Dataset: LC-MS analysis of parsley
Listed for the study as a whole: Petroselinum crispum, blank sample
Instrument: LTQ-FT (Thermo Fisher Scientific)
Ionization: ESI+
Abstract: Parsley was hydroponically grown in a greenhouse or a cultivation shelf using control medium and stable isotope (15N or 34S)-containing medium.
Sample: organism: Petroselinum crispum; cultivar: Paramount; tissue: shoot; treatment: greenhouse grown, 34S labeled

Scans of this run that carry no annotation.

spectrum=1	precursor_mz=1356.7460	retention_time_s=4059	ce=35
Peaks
1198.4180:1000
1247.6698:650
1232.1234:229
1183.4172:127
1303.4689:90
570.4305:89
1338.4135:87
1192.3992:84
1218.9783:77
1297.5140:69
1304.1407:66
1154.7968:59
1189.7363:49
1304.7468:42
//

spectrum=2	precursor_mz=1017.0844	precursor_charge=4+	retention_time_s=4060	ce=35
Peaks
1120.8585:1000
1269.1263:647
1155.4948:608
855.1986:568
914.7949:529
1063.6663:492
1248.0195:442
765.8098:440
970.3743:413
971.8422:359
1304.8241:332
815.2994:331
913.9811:319
1183.9497:310
//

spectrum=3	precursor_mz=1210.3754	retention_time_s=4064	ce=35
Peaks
1047.4138:1000
1191.4004:511
1102.7245:334
1163.0771:302
942.6542:210
1086.1750:208
1054.0709:194
1163.9901:184
1129.5967:173
1036.3048:143
410.3185:143
526.2637:142
1054.7163:139
959.5742:127
//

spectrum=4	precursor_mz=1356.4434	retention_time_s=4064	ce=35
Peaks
1198.2764:1000
1247.5142:591
1231.8756:278
1303.6865:179
1183.3839:120
1218.6349:105
1297.3175:99
570.4082:99
1192.3539:96
1338.3860:69
1304.5553:65
1219.3845:62
1155.4619:55
1248.5527:43
//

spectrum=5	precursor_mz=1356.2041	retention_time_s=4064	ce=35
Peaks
1198.1711:1000
1247.3785:588
1231.7903:349
1304.0752:187
1218.8109:120
1183.0952:100
570.4429:92
1303.0074:80
1192.3340:52
1189.7102:47
1198.8987:46
1183.8655:39
1248.4500:39
1263.6910:34
//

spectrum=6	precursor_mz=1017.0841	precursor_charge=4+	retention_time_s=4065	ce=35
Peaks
970.9905:1000
1269.2861:878
879.4049:708
1183.7493:633
1064.0277:591
1120.1012:521
1247.6038:499
914.1256:482
998.8313:445
1121.1218:390
778.2666:375
766.1453:372
1289.0144:362
1054.5262:311
//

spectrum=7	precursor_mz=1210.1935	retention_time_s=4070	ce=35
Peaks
885.4672:1000
1103.0105:798
1054.5317:582
1047.2600:551
410.2361:413
1055.3953:410
1028.5454:408
1114.3611:358
738.2737:350
962.9318:349
580.2516:344
755.2666:335
739.5419:332
867.5208:293
//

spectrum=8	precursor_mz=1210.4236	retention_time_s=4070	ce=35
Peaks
1047.3788:1000
1103.1288:736
1163.3274:703
885.2739:545
1191.7526:450
557.3558:402
1054.3279:370
872.7100:220
410.4799:208
1165.2517:207
1128.8691:181
1155.4984:180
1055.3176:174
1171.2080:146
//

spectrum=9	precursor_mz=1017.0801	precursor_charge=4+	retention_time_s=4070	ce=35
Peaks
999.5807:1000
1155.5232:778
878.9128:615
855.7240:509
1347.7037:501
1268.7526:483
1063.5222:453
971.2429:435
308.1179:397
1372.6283:377
1199.2649:371
1126.6045:353
721.5137:337
845.1445:332
//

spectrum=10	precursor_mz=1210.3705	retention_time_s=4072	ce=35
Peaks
1047.3849:1000
1054.3916:571
1191.0388:349
959.0386:250
1080.3613:141
1121.4923:139
885.4485:138
640.2842:137
743.3279:132
1103.1476:127
867.0793:114
1148.8685:111
1045.0859:109
1112.1980:103
//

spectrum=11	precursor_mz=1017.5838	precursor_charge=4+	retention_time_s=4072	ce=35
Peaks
855.4720:1000
1247.2672:695
957.6531:670
708.7587:654
970.4246:543
1155.9539:524
765.5368:493
1154.7321:480
1183.4514:439
1126.8577:412
888.4745:403
673.4188:374
1268.4921:316
1373.6134:316
//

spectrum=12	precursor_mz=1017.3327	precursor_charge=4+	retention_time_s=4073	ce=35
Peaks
854.4858:1000
1039.6282:738
942.4301:464
887.5588:398
765.5688:382
879.7292:368
690.4304:324
878.8345:320
1120.1123:309
962.5251:293
1027.7783:275
1241.2137:258
872.4496:256
998.3879:236
//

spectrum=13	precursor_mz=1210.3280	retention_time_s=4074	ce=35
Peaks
1102.6193:1000
1047.3948:598
1143.8903:551
885.6996:497
1054.8657:489
1164.1049:469
410.2494:455
1163.0784:379
1168.1406:368
1125.8035:362
884.6879:315
1120.2021:312
808.5839:260
958.9664:248
//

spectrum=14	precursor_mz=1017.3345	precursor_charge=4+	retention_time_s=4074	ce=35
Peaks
980.5203:1000
1257.9099:567
716.4250:549
1067.8862:546
625.6456:522
889.1488:462
1213.8428:406
990.8489:381
1234.6765:332
1192.4971:322
392.3489:283
742.0342:257
474.5188:235
855.1044:234
//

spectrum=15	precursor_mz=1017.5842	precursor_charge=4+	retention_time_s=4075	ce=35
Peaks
970.8187:1000
778.0976:939
518.8643:834
925.3704:776
855.4712:750
786.8212:730
1077.8083:703
1154.5701:640
971.4939:632
879.1285:612
773.4601:606
655.8817:570
1218.7134:566
1247.2888:548
//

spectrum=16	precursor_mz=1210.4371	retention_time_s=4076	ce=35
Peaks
1054.1869:1000
1102.9832:843
410.3589:643
791.6454:399
1191.4390:390
1055.5353:373
637.3358:348
1131.4349:342
710.4150:288
460.8548:267
1129.3292:251
903.1718:243
1017.1553:240
761.3887:226
//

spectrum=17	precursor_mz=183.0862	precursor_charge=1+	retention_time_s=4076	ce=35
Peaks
164.9910:1000
146.9825:619
128.9025:119
141.8666:99
68.9134:39
110.9497:31
98.9495:30
//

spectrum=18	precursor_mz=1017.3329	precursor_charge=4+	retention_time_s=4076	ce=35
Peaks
854.2108:1000
887.2576:935
998.3126:929
855.7056:389
1053.7659:372
707.4657:347
317.2331:308
307.9716:308
519.1124:268
1000.5928:267
947.4323:240
869.5897:216
1314.4664:216
973.6787:214
//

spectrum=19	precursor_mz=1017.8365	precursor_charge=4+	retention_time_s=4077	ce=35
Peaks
1155.7368:1000
999.4067:884
914.5004:792
1183.1875:748
1027.5725:633
970.9242:631
1063.5046:544
1064.2617:525
777.9913:470
1247.9937:435
1120.1820:345
1212.4297:332
870.0469:323
669.0909:292
//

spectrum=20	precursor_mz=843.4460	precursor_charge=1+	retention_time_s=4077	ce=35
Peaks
681.3047:1000
592.3756:275
663.2874:85
558.4156:76
789.4916:63
807.5010:61
754.4268:45
825.2165:25
705.4713:24
//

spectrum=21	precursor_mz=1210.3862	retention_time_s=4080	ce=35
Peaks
1163.4783:1000
1054.2151:607
1168.1287:537
1036.2649:488
1047.3645:428
1164.0996:370
936.8768:367
1029.0693:362
951.7638:347
884.5513:322
801.5282:318
1191.6469:310
1058.6887:260
901.3306:255
//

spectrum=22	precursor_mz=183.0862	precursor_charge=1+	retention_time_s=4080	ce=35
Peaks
164.9700:1000
146.9709:592
129.0169:117
141.9414:88
68.9439:37
111.0437:34
98.9821:27
//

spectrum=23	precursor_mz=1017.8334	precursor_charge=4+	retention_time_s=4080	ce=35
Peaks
855.3365:1000
998.2279:965
970.9728:951
1247.3186:806
971.6068:538
1063.4435:521
984.8489:436
1155.8015:426
1269.0897:412
778.8988:381
999.3716:364
769.1161:344
1120.2542:343
1211.7928:310
//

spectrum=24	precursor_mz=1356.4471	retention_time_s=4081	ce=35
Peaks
1198.3171:1000
1247.4836:569
1231.8525:339
1303.5144:159
1192.4097:118
1183.1743:105
1183.8696:101
570.3883:95
1218.8887:89
1297.1196:79
1248.3099:76
1304.4680:74
1154.8794:68
1269.6550:57
//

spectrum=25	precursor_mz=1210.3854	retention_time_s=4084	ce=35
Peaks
1102.8539:1000
1047.3311:955
1036.5311:823
1163.5022:771
1054.2332:518
1191.5537:487
1174.4476:482
1055.6156:415
410.4073:408
902.5302:405
1193.4172:374
1120.1855:369
950.4623:362
1165.4564:305
//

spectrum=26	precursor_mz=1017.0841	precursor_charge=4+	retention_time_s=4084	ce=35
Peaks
1155.4141:1000
878.7985:792
1063.4617:554
1183.7231:407
1099.0020:339
971.2839:324
765.1305:285
721.8978:279
957.8545:278
959.0781:264
869.1602:262
1131.3796:260
896.6366:259
1442.4590:252
//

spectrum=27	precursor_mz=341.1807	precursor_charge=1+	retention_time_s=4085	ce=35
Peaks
323.1640:1000
247.2704:54
312.3610:38
121.0981:30
134.9938:28
146.8792:26
283.1433:23
231.1169:23
295.3044:23
186.9428:21
305.3362:21
149.0667:20
//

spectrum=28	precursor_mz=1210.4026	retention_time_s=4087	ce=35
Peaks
410.4038:1000
1054.3931:971
1191.6158:834
1102.7894:637
771.4033:498
1163.3986:479
557.4772:413
552.4566:328
942.6886:308
659.2019:300
712.9263:296
1036.4136:291
936.5442:288
1168.4663:288
//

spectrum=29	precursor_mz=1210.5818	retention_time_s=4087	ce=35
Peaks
1054.3723:1000
1168.6724:846
1171.2693:448
1102.9060:426
1036.6288:409
557.2777:403
1164.4802:356
410.3792:351
654.0356:343
658.4172:323
1056.4797:315
1175.8719:310
541.1259:287
1156.9763:284
//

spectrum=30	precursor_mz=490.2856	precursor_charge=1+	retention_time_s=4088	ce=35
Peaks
365.0661:1000
454.4317:33
147.0984:27
472.4230:24
//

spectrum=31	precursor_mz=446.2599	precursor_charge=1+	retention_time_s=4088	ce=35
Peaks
321.0844:1000
428.5143:322
410.8642:114
410.0360:97
429.3325:58
400.4458:29
299.2431:20
//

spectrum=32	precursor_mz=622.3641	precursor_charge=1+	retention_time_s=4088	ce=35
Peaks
497.2397:1000
191.0705:148
496.6071:142
234.9467:140
455.0568:110
278.9948:81
323.0028:63
//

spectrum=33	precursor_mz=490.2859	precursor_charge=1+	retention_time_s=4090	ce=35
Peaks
365.1121:1000
472.4506:27
454.5005:26
146.9964:25
//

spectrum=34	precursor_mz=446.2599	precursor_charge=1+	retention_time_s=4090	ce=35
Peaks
321.1084:1000
429.1197:165
428.2539:159
338.8990:34
409.7207:24
//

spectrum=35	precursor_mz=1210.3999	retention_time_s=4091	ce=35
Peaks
1054.3738:1000
1161.3010:912
410.2803:563
1142.6716:470
1163.6328:437
1102.3011:404
942.6947:379
1047.5222:360
887.2357:327
1112.2441:316
1103.0547:315
1120.7366:292
557.3416:289
1126.1249:278
//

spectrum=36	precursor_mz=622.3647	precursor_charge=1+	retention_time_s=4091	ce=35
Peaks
497.2012:1000
234.9902:160
191.0319:148
455.0932:93
496.5618:86
279.0327:82
322.9374:62
367.0716:21
//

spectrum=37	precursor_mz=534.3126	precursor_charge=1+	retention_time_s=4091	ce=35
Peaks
409.0731:1000
190.9960:93
367.0695:85
279.0429:48
235.0168:36
//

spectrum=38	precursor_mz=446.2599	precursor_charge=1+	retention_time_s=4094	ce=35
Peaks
321.0692:1000
428.2921:187
429.0860:173
410.4369:114
411.0432:72
//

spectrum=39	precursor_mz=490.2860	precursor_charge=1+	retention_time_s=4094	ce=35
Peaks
365.0718:1000
147.0460:28
454.8601:27
234.9650:21
//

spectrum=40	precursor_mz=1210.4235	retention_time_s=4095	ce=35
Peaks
1102.5155:1000
410.2467:755
1054.2966:586
1047.4928:552
1055.1531:438
1036.7225:361
959.1832:288
557.1861:204
1150.8147:190
1165.9230:183
1155.4336:177
659.0491:177
761.4008:174
1164.1898:168
//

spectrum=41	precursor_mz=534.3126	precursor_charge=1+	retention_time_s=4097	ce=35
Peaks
408.9912:1000
191.0419:86
367.0369:84
279.1353:41
234.9923:28
//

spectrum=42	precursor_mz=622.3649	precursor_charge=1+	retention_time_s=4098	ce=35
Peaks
497.0414:1000
234.9908:128
191.0045:127
455.0154:98
279.0067:74
323.1235:56
//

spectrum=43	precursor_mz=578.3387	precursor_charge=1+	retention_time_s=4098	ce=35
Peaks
453.0056:1000
190.9057:98
411.1909:82
235.0345:79
279.0333:67
//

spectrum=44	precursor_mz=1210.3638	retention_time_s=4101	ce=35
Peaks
1102.8243:1000
1055.4634:574
1164.0068:554
1053.9397:409
557.3510:385
410.3940:358
1054.5798:358
1036.4841:354
1191.6189:335
588.0470:311
1029.3892:287
1037.4468:257
1172.7693:251
795.4508:226
//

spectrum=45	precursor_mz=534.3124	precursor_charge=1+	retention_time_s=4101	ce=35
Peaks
409.0518:1000
191.0100:79
367.0656:70
235.0594:32
279.0365:31
//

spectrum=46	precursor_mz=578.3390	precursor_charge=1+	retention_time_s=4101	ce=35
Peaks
453.0186:1000
235.0409:100
410.9630:90
191.0570:89
278.9807:55
//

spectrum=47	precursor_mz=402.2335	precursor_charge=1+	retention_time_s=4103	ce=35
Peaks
385.1060:1000
384.2410:936
342.2126:265
357.3623:171
356.1327:152
312.2028:130
383.4691:129
181.0299:102
249.2136:97
325.0793:96
360.3572:88
371.3031:82
296.2458:78
329.8868:67
//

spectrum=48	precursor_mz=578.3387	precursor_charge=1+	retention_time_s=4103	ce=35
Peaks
453.1133:1000
191.0620:112
411.1138:92
235.0692:77
279.0349:70
410.4990:21
//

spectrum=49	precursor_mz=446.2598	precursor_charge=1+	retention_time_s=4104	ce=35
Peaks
322.1921:1000
429.2567:759
321.1425:634
430.0424:303
411.7332:130
255.0402:94
373.2290:59
195.0675:58
410.7097:55
355.0058:50
415.2548:49
418.8401:37
340.1534:34
437.8979:33
//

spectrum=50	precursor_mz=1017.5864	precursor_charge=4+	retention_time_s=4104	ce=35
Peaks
617.4183:1000
1155.5458:845
1234.1426:739
1395.9559:733
778.5372:733
389.4164:539
942.1710:520
736.1022:514
945.7311:496
1268.8538:493
1183.3899:459
900.6417:451
971.0576:429
499.0436:428
//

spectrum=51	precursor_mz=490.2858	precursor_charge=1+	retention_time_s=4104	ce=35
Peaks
366.0570:1000
365.0964:435
473.4349:64
455.0171:41
455.9222:23
146.9965:21
//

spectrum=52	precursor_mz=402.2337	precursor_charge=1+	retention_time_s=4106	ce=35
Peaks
385.2802:1000
218.1520:331
366.7983:240
370.0175:214
383.4246:213
357.2924:154
327.0170:147
277.2253:143
231.1682:132
339.3064:125
299.3469:122
132.9843:114
308.2199:103
119.1444:103
//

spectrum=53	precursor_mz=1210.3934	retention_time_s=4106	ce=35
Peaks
1054.5361:1000
1102.9648:499
1015.6865:198
849.6685:190
410.2299:184
1163.4371:180
1191.3617:166
665.2490:152
1062.7710:124
558.1719:122
1079.8063:113
411.2263:108
1036.5759:108
1164.5920:108
//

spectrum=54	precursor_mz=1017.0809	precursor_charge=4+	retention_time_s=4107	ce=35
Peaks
688.0139:1000
690.4812:938
1197.7795:871
691.2081:758
737.4811:725
719.5568:679
855.0310:657
993.5045:593
1573.6451:588
762.5886:587
791.1406:587
1238.5383:559
971.6494:530
458.3202:473
//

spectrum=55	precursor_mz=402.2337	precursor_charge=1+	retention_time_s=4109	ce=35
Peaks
385.1905:1000
384.2290:989
339.2776:371
383.2227:340
297.1707:282
334.3826:227
374.3507:216
353.0311:197
282.9513:184
324.0609:179
255.1598:178
307.2138:177
249.0941:169
296.3425:161
//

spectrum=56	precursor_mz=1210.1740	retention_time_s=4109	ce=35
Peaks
885.2787:1000
1036.5406:962
1151.8519:911
1060.4905:649
928.9324:638
1047.4673:604
1192.7373:603
1125.5979:506
557.2266:484
1054.8494:459
1164.7188:453
941.8126:451
447.3118:419
813.8982:408
//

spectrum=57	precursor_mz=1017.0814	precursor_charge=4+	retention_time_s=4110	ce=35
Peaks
1155.9629:1000
1269.4706:655
1247.8773:605
957.4330:332
765.9360:324
971.2667:299
1107.5151:292
816.1071:229
293.8835:197
766.7728:180
557.2233:176
999.4668:166
1120.3943:164
911.1545:161
//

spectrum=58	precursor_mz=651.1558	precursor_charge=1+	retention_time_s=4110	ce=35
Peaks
271.0493:1000
519.2191:558
433.0569:49
565.1042:48
403.1810:27
475.0906:27
501.2037:26
633.2854:22
//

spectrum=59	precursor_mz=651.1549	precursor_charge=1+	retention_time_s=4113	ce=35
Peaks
271.0569:1000
519.1323:592
433.0408:59
565.0178:50
403.1959:41
475.1820:26
632.9164:24
//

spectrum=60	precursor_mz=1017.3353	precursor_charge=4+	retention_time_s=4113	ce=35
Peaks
1537.3429:1000
777.7755:430
942.5620:302
307.7897:302
854.6534:282
381.2192:234
995.4503:234
1360.9833:225
764.9282:204
297.4695:204
1218.4998:194
811.2524:186
625.9319:183
888.3822:174
//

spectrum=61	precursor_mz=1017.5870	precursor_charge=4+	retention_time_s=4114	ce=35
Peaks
878.6566:1000
1063.3257:999
1198.0924:969
971.2622:663
1106.0997:644
1105.1689:559
855.6774:483
1076.6267:454
1229.4846:441
1211.3527:441
283.8120:428
822.1119:411
973.8752:388
990.4850:372
//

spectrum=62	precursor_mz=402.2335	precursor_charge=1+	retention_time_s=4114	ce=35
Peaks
385.0872:1000
340.4134:858
357.1416:472
367.6696:348
271.1816:277
197.1861:231
328.9869:221
349.3801:217
255.2101:212
342.3224:203
394.2376:180
375.1914:177
277.1809:165
209.2565:158
//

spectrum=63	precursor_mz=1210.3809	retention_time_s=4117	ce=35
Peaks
1102.9270:1000
410.3311:791
1054.3345:644
1065.9540:379
637.6031:360
1168.6050:334
560.8373:333
771.1429:281
1105.7405:272
881.6637:202
825.1825:198
1191.4832:197
1056.0845:194
1068.3022:171
//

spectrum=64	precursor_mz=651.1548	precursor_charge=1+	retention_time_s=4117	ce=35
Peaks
271.0142:1000
519.1072:648
433.1478:61
565.1465:57
475.2421:27
632.9025:27
403.2101:22
//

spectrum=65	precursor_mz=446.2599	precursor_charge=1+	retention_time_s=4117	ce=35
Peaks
321.0784:1000
428.2964:469
429.3032:245
410.1152:126
387.2238:99
410.7510:93
437.3982:92
430.0871:75
333.6816:65
400.3780:56
423.2124:54
392.0523:36
331.1130:35
390.3513:34
//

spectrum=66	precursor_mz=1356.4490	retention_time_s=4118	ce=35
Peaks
1198.3574:1000
1247.8405:314
1247.1825:205
1231.8752:189
1183.8142:131
1304.4054:122
1303.5487:113
1338.0105:74
1218.8129:70
1154.9722:65
1219.4819:65
1183.0774:56
1297.2083:47
1192.6099:46
//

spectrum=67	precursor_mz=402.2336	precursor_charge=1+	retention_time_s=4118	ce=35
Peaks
385.0109:1000
385.7207:595
329.1763:455
296.2914:396
347.9842:336
259.1125:286
233.1895:217
263.2488:216
356.6773:213
154.8099:201
239.1970:195
379.1465:195
177.0643:192
373.2547:188
//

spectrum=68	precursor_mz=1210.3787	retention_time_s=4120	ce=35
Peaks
1054.4022:1000
1036.2991:623
1130.1544:428
1112.3868:427
1055.5884:315
646.0701:307
951.3125:307
1099.5944:279
1083.6647:275
728.5240:255
1047.2860:241
1180.0947:217
1037.1512:211
808.7290:209
//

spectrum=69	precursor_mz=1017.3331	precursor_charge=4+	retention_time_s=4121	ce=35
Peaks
854.3158:1000
950.0443:825
1371.4198:666
707.6818:649
1183.0193:638
878.6023:542
972.9514:526
308.0770:501
1288.5692:416
1073.5505:401
835.2385:389
597.6611:387
855.5632:387
980.5170:355
//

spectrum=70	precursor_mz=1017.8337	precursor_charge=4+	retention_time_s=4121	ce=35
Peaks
1082.5548:1000
1054.9218:734
973.6152:569
928.4410:562
981.4880:477
590.3235:471
878.7739:421
1175.9580:417
971.1896:397
974.3689:335
865.2385:307
902.7217:292
1198.4258:278
1218.5149:278
//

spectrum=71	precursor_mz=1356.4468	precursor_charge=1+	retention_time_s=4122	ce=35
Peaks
1198.2986:1000
1247.4780:541
1231.9058:325
1183.3704:148
570.4806:99
1154.7716:94
1218.7782:94
1192.3433:85
1304.2863:83
1269.4749:75
1189.7092:66
1303.4889:65
1248.3279:60
1337.6614:58
//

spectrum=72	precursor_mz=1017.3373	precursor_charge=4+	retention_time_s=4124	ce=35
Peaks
989.5692:1000
1082.4781:907
1228.9392:869
1261.9791:743
958.8196:680
739.2356:668
1093.7219:656
1802.2161:656
901.4355:626
998.9023:606
915.9755:508
826.5261:496
1079.8420:495
1305.1786:468
//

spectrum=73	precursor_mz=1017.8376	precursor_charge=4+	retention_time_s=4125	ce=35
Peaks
980.2897:1000
1442.6826:714
1247.7756:625
979.0010:601
1372.1421:580
1348.1908:548
1077.3840:544
902.9967:542
846.1454:491
1131.7338:483
970.8127:479
938.0385:460
998.6843:401
1146.4856:392
//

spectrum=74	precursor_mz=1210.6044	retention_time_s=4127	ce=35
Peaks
1163.7781:1000
1054.6167:864
1168.7222:545
410.2087:438
1036.7126:435
1186.5974:388
1048.6819:350
411.1937:310
1192.5789:298
1187.4739:294
847.3315:285
1163.0835:284
618.2977:255
1182.4580:243
//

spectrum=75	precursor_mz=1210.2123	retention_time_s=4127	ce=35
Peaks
1163.1257:1000
950.1781:605
977.8370:494
586.2872:485
410.0517:484
645.8905:427
1036.5803:399
869.6912:374
753.1878:369
877.9899:345
940.7024:344
1054.4941:340
658.0767:310
1126.3071:305
//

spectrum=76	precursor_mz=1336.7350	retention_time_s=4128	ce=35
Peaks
770.9838:1000
1167.5890:703
1268.2275:619
1038.1974:567
1266.3267:536
1037.1611:506
1187.2502:448
623.9526:388
1169.1475:373
1216.3350:332
773.3590:297
606.1570:286
1267.1177:264
1081.5612:254
//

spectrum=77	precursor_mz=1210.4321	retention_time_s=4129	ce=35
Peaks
1054.6509:1000
1103.3031:604
1070.5819:530
1163.3976:382
901.2787:372
1047.5560:351
588.9742:339
1059.8013:294
808.4937:293
1066.4082:265
1055.6859:239
1123.0847:230
1155.2031:224
1126.6086:204
//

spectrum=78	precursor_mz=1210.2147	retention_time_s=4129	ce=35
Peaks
1167.9655:1000
1102.9185:638
410.0790:500
1054.7969:476
1080.4760:405
1191.3563:335
1178.6122:288
1163.9972:284
1095.4050:259
1121.4077:227
1047.4719:210
1192.2893:200
549.0724:193
771.4996:180
//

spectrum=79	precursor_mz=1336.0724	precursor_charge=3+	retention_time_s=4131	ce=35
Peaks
1477.0095:1000
1619.0847:759
1370.4724:756
1477.8492:510
1617.9750:498
1419.9768:481
1476.0961:435
1371.5063:427
1420.6364:221
1036.1450:166
1268.4326:152
1266.2144:151
1215.8086:131
1267.2128:127
//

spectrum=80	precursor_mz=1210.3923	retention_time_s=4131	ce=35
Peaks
1196.4604:1000
744.4250:880
960.3599:767
1183.5406:759
1054.4247:735
618.4794:689
1053.4753:686
658.3052:674
583.0704:664
1096.5702:551
557.4492:516
1097.6349:514
1107.7354:464
927.7782:464
//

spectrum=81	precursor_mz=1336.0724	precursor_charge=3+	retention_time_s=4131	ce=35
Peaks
1476.4027:1000
1617.5076:572
1370.4840:535
1420.0358:441
1618.2990:438
1369.6324:350
1475.2933:217
1036.4413:180
1167.4047:136
1127.9304:121
1609.3754:105
1216.0044:103
1266.3973:93
1081.2952:89
//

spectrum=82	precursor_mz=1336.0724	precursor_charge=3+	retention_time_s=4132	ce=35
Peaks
1618.3229:1000
1476.8757:688
1475.9598:598
1420.3778:351
1370.1207:308
1371.0359:278
771.0972:206
1617.3508:203
1419.3113:162
1038.3887:161
1268.4736:125
1619.2391:117
1036.1757:107
1167.5879:78
//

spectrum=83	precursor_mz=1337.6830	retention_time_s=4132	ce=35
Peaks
1038.2599:1000
1129.5408:950
772.3055:925
1167.3401:886
1169.1785:840
1268.3330:713
1128.5981:693
1216.7769:615
1037.5056:558
1269.4869:549
773.1673:527
1035.8340:510
1267.3149:468
1215.9683:437
//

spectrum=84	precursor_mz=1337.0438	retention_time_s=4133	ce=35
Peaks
1038.1191:1000
773.2131:771
1268.2437:541
1081.4912:439
770.9310:398
1266.5011:362
1127.8009:361
1039.3805:310
1186.7028:304
1036.1146:301
1167.1648:243
1170.7100:229
623.8514:228
1269.0428:219
//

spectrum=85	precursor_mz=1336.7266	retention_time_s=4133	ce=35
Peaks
1036.0110:1000
1214.7789:957
1073.2224:881
771.0285:765
1081.1587:758
1266.3046:698
1122.2695:649
1078.6942:585
1037.1422:583
774.2367:572
511.0518:537
990.3008:504
737.0437:404
1054.2070:403
//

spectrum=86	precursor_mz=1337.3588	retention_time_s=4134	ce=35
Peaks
1216.4521:1000
1268.2585:924
1266.6857:726
772.9989:662
1038.2712:553
1037.3909:441
774.1749:362
1036.1844:355
1039.5614:349
1167.2318:344
1169.2528:323
1217.2753:306
1081.5750:258
870.8510:229
//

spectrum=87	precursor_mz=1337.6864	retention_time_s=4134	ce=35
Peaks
1038.2281:1000
1169.5071:919
773.2405:918
1268.5055:723
608.2653:587
1128.4778:579
1036.2959:545
1122.6306:531
1216.4717:524
1266.4226:500
1267.6689:499
1039.4126:485
771.2324:443
624.1788:408
//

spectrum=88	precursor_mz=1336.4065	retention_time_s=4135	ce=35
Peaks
979.4086:1000
1127.6373:996
1126.9153:831
1215.7900:774
1266.2821:551
1044.4486:550
1173.9417:550
1267.5139:467
491.3387:439
1101.5239:382
1303.6348:354
626.1198:298
//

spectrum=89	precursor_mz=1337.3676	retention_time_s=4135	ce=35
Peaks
1128.4434:1000
1266.6429:757
1216.6182:638
1268.4817:635
1079.3380:620
1038.8010:559
1267.5015:503
1121.8167:415
1269.6588:393
1170.8540:392
771.0759:314
1312.4702:309
1021.3141:290
1300.6400:288
//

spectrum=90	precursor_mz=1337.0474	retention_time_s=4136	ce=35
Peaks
999.9480:1000
1216.3623:959
1269.3635:810
1075.8323:770
1315.1033:669
1301.0823:605
1055.9282:591
773.1095:465
1266.7820:456
606.3115:417
1038.0647:406
1006.8965:397
1036.1084:385
1002.7513:329
//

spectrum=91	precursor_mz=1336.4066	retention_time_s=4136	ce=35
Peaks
1269.5812:1000
1040.3933:875
1173.8599:732
1305.5219:562
1074.0515:558
1147.2324:480
496.3037:476
1133.5566:446
1317.4114:390
1072.8286:360
612.0962:333
//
